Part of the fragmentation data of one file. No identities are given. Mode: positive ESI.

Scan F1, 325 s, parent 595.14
m/z int
576.326 100
577.315 43
585.134 40
432.370 22
550.240 19
481.235 16
558.337 15
463.302 15
425.317 14
586.044 13
252.007 13
551.267 13
578.269 12
504.343 11
464.426 9
465.271 9
475.242 9
447.218 8
480.274 8
535.622 8
479.249 7
431.355 7
449.385 7
559.337 7
494.550 7
426.375 7
466.330 6
549.326 6
533.256 6
548.292 6
474.035 6
564.531 6
503.586 6
513.144 6
270.274 6
529.365 6

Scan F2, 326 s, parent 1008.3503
m/z int
324.946 100
991.520 73
990.451 59
758.481 53
486.967 33
486.112 29
677.270 27
648.521 25
625.945 24
942.473 24
710.309 22
685.430 19
966.268 18
827.259 18
965.155 17
948.993 17
951.461 16
927.677 16
992.612 15
848.514 15
935.951 15
979.062 14
702.443 14
972.458 14
668.354 13
829.239 13
861.328 13
693.163 13
892.206 13
946.445 13
993.405 13
623.999 12
839.423 12
891.307 12
893.639 12
999.795 12

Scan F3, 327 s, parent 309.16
m/z int
291.169 100
273.188 29
225.132 22
290.233 13
265.204 7
300.352 7
272.208 6
292.199 5
263.210 3
195.108 2

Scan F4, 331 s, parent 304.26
m/z int
285.154 100
287.188 74
286.181 55
245.176 37
244.283 17
175.107 17
205.226 15
215.154 13
259.287 13
213.202 12
288.203 12
188.236 10
257.152 9
243.294 9
240.216 8
268.280 7
246.167 7
260.313 6
241.225 6
206.163 6
217.170 5
262.319 5
201.094 5
258.254 5
296.177 5
189.213 5
269.299 4
187.220 4
176.210 4
274.087 4
226.081 3
261.251 3
109.882 3
275.317 3
281.050 3
277.174 3

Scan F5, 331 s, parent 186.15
m/z int
169.154 100
168.116 75
167.111 27
157.186 16
105.077 16
122.028 10
138.129 9
150.164 8
142.068 7
141.123 7
158.193 4
128.163 4
129.131 4
155.141 4
112.141 4
145.082 3
165.013 3
149.166 3
178.003 3
177.199 3
156.074 3
123.097 2
137.150 2
143.097 2

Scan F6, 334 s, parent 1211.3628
m/z int
1192.718 100
1172.058 69
1193.634 66
1179.064 62
1121.620 55
922.131 49
1180.300 49
1174.780 46
1096.456 43
1023.609 42
1177.006 41
1153.050 41
766.229 40
1119.075 36
1073.068 36
873.904 36
1194.688 35
512.418 35
1103.993 34
982.114 33
887.378 33
1060.858 32
894.405 32
1034.878 31
939.536 29
513.388 29
1117.210 29
706.252 28
993.511 28
1191.507 27
1080.331 27
843.294 26
724.667 25
936.440 25
953.413 24
429.296 23

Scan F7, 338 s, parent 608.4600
m/z int
589.308 100
590.281 42
436.326 26
445.334 19
599.352 15
563.374 14
265.049 12
591.312 12
517.231 11
598.343 10
442.346 10
460.459 9
493.285 9
571.363 9
435.420 8
572.283 8
547.281 8
565.424 8
564.347 8
492.332 8
447.358 7
461.405 7
446.330 7
494.405 7
545.337 7
487.447 6
477.336 6
283.114 6
478.259 6
355.370 6
526.641 6
508.052 6
427.200 6
562.414 6
380.335 6
479.352 5

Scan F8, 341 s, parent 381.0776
m/z int
364.165 100
365.207 94
366.273 54
202.176 50
373.053 41
374.080 40
203.173 34
250.297 33
338.174 21
337.189 18
269.197 18
336.168 16
180.161 16
347.384 14
251.187 13
293.310 10
324.374 10
294.296 10
346.282 10
204.225 9
268.251 9
292.337 9
284.333 9
280.893 9
339.250 9
315.240 9
252.117 8
312.143 8
266.200 8
237.023 8
367.849 7
226.949 7
303.338 7
226.129 7
323.385 7
265.227 7

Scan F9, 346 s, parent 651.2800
m/z int
632.268 100
633.313 57
640.953 24
642.036 18
606.250 14
634.382 13
607.324 12
614.407 10
537.400 10
489.321 10
531.238 10
488.338 10
485.204 10
628.028 10
535.284 9
615.254 9
592.603 9
590.059 9
504.334 8
608.371 8
596.438 8
536.349 8
530.178 8
471.115 8
578.544 8
588.619 7
522.012 7
473.012 7
519.429 7
622.993 7
515.703 7
561.052 7
514.577 6
429.275 6
550.474 6
591.248 6

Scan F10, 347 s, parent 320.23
m/z int
301.188 100
204.162 68
302.203 42
303.164 24
261.162 21
229.185 14
274.173 11
260.155 8
275.271 8
273.145 7
283.220 7
205.252 7
186.154 5
256.251 5
206.203 5
211.250 5
284.248 4
278.226 4
159.093 4
116.149 4
158.097 4
188.142 4
230.148 3
304.280 3
245.199 3
259.147 3
257.200 3
174.141 3
276.266 3
262.217 3
130.132 3
214.077 2
258.165 2
231.206 2
129.092 2
277.171 2

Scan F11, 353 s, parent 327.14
m/z int
308.200 100
309.181 50
280.312 20
282.253 19
290.152 13
310.258 11
216.130 11
281.282 10
236.168 10
234.199 9
211.217 9
297.333 8
267.045 8
213.235 8
266.149 7
298.180 7
320.353 7
264.196 7
283.311 7
195.173 6
237.210 6
254.234 6
291.057 6
272.017 6
227.219 5
239.076 5
251.168 4
252.198 4
197.247 4
215.238 4
194.161 4
214.264 4
304.762 4
196.137 4
165.123 4
299.241 4

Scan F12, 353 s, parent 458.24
m/z int
439.279 100
441.276 42
440.295 35
413.279 25
449.548 23
330.211 22
442.297 22
398.322 22
295.319 16
329.127 15
397.266 15
448.437 14
378.085 14
414.167 14
367.218 13
421.213 13
360.277 12
368.442 12
411.316 12
399.365 12
415.135 11
328.287 10
342.287 10
344.290 10
429.303 9
279.347 9
310.247 9
337.219 9
326.367 9
384.683 8
296.220 8
325.200 8
298.215 8
358.385 7
423.360 7
383.321 7

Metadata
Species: Bacillus
Instrument: LTQ FT
Material: bacterial colony
Method: nanoDESI LTQ FT
Project: MS/MS networking guided analysis of molecule and gene cluster families - Figure 1
Accession: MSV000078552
